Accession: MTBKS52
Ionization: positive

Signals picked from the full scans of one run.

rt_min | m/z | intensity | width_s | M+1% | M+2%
14.78 | 112.522 | 3.5e1 | 4 | - | -
14.78 | 142.995 | 3.2e1 | 8 | - | -
14.79 | 508.495 | 7.6e1 | 15 | - | -
14.79 | 138.982 | 2.3e1 | 5 | - | -
14.79 | 499.508 | 1.6e1 | 7 | - | -
14.79 | 657.650 | 8.7e0 | 4 | - | -
14.80 | 549.519 | 2.7e1 | 2 | - | -
14.80 | 593.558 | 2.2e1 | 4 | - | -
14.81 | 566.566 | 5.8e1 | 7 | - | -
14.81 | 591.552 | 3.1e1 | 4 | - | -
14.81 | 547.491 | 2.3e1 | 4 | - | -
14.82 | 186.983 | 4.7e1 | 4 | - | -
14.82 | 492.460 | 4.2e1 | 5 | - | -
14.82 | 674.658 | 2.9e1 | 3 | - | -
14.82 | 694.677 | 2.5e1 | 2 | - | -
14.82 | 505.462 | 1.7e1 | 6 | - | -
14.82 | 393.304 | 8.1e0 | 6 | - | -
14.82 | 523.516 | 3.2e1 | 2 | - | -
14.83 | 223.994 | 7.6e1 | 12 | - | -
14.83 | 648.641 | 3.7e1 | 5 | - | -
14.84 | 602.566 | 3.6e1 | 4 | - | -
14.84 | 183.968 | 1.6e1 | 5 | - | -
14.85 | 588.558 | 4.9e1 | 4 | - | -
14.85 | 620.606 | 4.7e1 | 10 | - | -
14.85 | 531.442 | 1.3e1 | 4 | - | -
14.86 | 511.515 | 3.1e1 | 5 | - | -
14.86 | 551.539 | 2.6e1 | 4 | - | -
14.86 | 609.604 | 2.6e1 | 5 | - | -
14.87 | 524.526 | 7.4e1 | 7 | - | -
14.87 | 535.513 | 3.7e1 | 8 | - | -
14.87 | 115.967 | 3.3e1 | 5 | - | -
14.87 | 519.477 | 2.6e1 | 6 | - | -
14.87 | 101.505 | 1.3e1 | 8 | - | -
14.88 | 138.978 | 2.9e1 | 10 | - | -
14.89 | 525.528 | 2.8e1 | 10 | - | -
14.89 | 571.483 | 1.6e1 | 4 | - | -
14.90 | 550.543 | 7.0e1 | 6 | - | -
14.90 | 572.516 | 3.8e1 | 8 | - | -
14.91 | 568.584 | 5.0e1 | 6 | - | -
14.91 | 664.677 | 3.4e1 | 5 | - | -
